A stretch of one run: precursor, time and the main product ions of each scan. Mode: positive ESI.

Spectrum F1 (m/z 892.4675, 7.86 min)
# tall [over 50%]
892.470
# medium [10 to 50%]
832.445
# short [up to 10%]
772.433, 519.088, 383.094, 334.219, 330.167, 283.167, 273.098, 184.070

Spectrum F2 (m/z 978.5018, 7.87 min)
# tall [over 50%]
978.494
# medium [10 to 50%]
921.041, 917.496, 806.350, 718.627, 591.420, 503.289, 429.228, 425.271, 364.228

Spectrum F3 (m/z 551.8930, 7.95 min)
# tall [over 50%]
505.331, 497.291
# medium [10 to 50%]
549.356, 549.307, 455.004, 447.294, 389.256, 340.329, 332.071, 313.210

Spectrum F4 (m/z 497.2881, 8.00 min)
# tall [over 50%]
497.289
# medium [10 to 50%]
495.299, 396.294, 323.138, 269.137, 194.123, 185.089
# short [up to 10%]
495.337, 385.156, 239.137

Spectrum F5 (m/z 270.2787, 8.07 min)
# tall [over 50%]
270.277
# short [up to 10%]
252.258, 215.116, 214.218, 200.197

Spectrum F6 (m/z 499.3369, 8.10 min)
# tall [over 50%]
499.338
# medium [10 to 50%]
496.331, 463.321, 407.247, 273.197, 271.113, 265.188, 253.159, 248.121, 195.066

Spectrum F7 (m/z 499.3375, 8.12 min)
# tall [over 50%]
499.338
# short [up to 10%]
497.338, 481.332, 437.299, 407.224, 397.272, 345.229, 246.116, 196.992, 195.067

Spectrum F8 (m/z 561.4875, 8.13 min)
# tall [over 50%]
561.482, 263.237, 245.227
# medium [10 to 50%]
463.386, 391.355, 307.264, 264.240, 207.173, 193.156, 189.163

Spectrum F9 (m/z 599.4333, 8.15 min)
# tall [over 50%]
337.204, 319.195
# medium [10 to 50%]
355.214, 338.204
# short [up to 10%]
482.331, 448.297, 360.225, 356.215, 339.211, 321.228

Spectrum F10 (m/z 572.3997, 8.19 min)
# tall [over 50%]
447.295, 389.254, 291.154, 266.137
# medium [10 to 50%]
570.469, 569.458, 563.371, 505.339, 369.355, 331.227

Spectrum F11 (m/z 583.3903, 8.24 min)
# tall [over 50%]
583.388
# short [up to 10%]
505.335, 467.272, 447.292, 389.256, 329.255, 268.130, 217.118, 194.047, 182.079

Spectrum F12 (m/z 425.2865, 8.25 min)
# tall [over 50%]
425.291
# medium [10 to 50%]
405.317, 390.376, 231.172, 223.144, 214.132, 211.146, 201.160, 197.078, 175.151

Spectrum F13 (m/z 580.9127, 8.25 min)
# tall [over 50%]
563.290, 467.218, 464.330, 447.313, 447.284, 389.260, 330.954, 323.166, 279.142, 237.104

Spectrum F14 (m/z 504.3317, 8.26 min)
# tall [over 50%]
504.331
# medium [10 to 50%]
501.354, 392.203, 360.228, 337.139, 332.175, 297.271, 238.133, 236.131, 223.142

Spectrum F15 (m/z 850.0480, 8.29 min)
# tall [over 50%]
808.004
# medium [10 to 50%]
809.004, 284.267, 283.265
# short [up to 10%]
464.346, 446.228, 397.248, 250.112, 215.107, 205.087

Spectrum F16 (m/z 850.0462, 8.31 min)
# tall [over 50%]
808.005
# medium [10 to 50%]
809.008
# short [up to 10%]
660.289, 561.221, 545.379, 481.362, 353.176, 300.851, 245.158, 181.107

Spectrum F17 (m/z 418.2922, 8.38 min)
# tall [over 50%]
418.291
# medium [10 to 50%]
307.173, 306.166
# short [up to 10%]
308.164, 241.189, 232.088, 227.178, 218.994, 212.120, 182.107

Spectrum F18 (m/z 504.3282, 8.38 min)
# tall [over 50%]
504.326, 444.306
# medium [10 to 50%]
445.313, 392.203, 333.184, 332.183, 305.169, 254.136, 236.127, 208.132

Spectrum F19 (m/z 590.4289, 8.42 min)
# tall [over 50%]
588.413, 587.409, 530.351
# medium [10 to 50%]
563.501, 531.342, 456.289, 354.252, 280.152, 234.162, 216.138

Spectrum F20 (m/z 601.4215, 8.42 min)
# tall [over 50%]
563.371, 505.346, 481.364, 447.292, 389.250, 331.206
# medium [10 to 50%]
543.366, 390.274, 257.116, 244.165

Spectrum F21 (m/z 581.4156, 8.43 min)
# tall [over 50%]
363.264, 325.213, 283.261
# medium [10 to 50%]
497.358, 385.231, 381.271, 335.198, 311.154, 289.199, 251.133

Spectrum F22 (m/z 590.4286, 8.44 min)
# tall [over 50%]
588.419, 588.347, 587.416, 571.544, 570.536, 530.348
# medium [10 to 50%]
569.535, 533.246, 531.340, 280.164

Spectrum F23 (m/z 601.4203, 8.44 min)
# tall [over 50%]
563.377, 543.374, 505.331, 491.279, 447.298
# medium [10 to 50%]
599.348, 521.396, 409.270, 313.196, 239.094

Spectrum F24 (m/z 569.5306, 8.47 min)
# tall [over 50%]
569.532
# medium [10 to 50%]
551.524, 332.215, 331.220, 327.169, 318.249, 317.256, 295.190, 281.137, 239.235

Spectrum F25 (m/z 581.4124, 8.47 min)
# tall [over 50%]
421.250
# medium [10 to 50%]
497.357, 367.215, 353.206, 335.202, 325.214, 307.218, 306.177, 289.189, 205.173

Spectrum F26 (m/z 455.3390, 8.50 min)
# tall [over 50%]
455.335
# medium [10 to 50%]
437.334, 402.269, 343.309, 323.276, 322.304, 300.210, 261.186, 219.178, 193.079

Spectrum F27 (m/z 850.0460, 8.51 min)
# tall [over 50%]
808.004
# medium [10 to 50%]
848.483, 808.999
# short [up to 10%]
796.523, 788.466, 548.397, 534.411, 505.346, 420.120, 373.220

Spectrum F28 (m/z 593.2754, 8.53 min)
# tall [over 50%]
593.270, 591.263
# medium [10 to 50%]
591.356, 534.267, 533.259, 531.239
# short [up to 10%]
531.328, 473.246, 457.225, 331.264

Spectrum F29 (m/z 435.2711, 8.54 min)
# tall [over 50%]
435.267
# medium [10 to 50%]
397.355, 323.145, 181.028
# short [up to 10%]
433.240, 337.163, 323.178, 233.133, 211.144, 196.039

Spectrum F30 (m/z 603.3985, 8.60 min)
# tall [over 50%]
603.399
# medium [10 to 50%]
601.353, 543.372, 388.259, 344.020, 339.213, 325.214, 307.270, 291.124, 250.136

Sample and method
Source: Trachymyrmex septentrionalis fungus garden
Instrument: maXis
Study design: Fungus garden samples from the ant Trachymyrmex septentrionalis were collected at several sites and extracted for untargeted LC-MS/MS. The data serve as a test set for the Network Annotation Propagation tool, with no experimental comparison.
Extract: dichloromethane/methanol
Method: C18 reversed phase, ESI, maXis Q-TOF
Material: fungus garden
Dataset: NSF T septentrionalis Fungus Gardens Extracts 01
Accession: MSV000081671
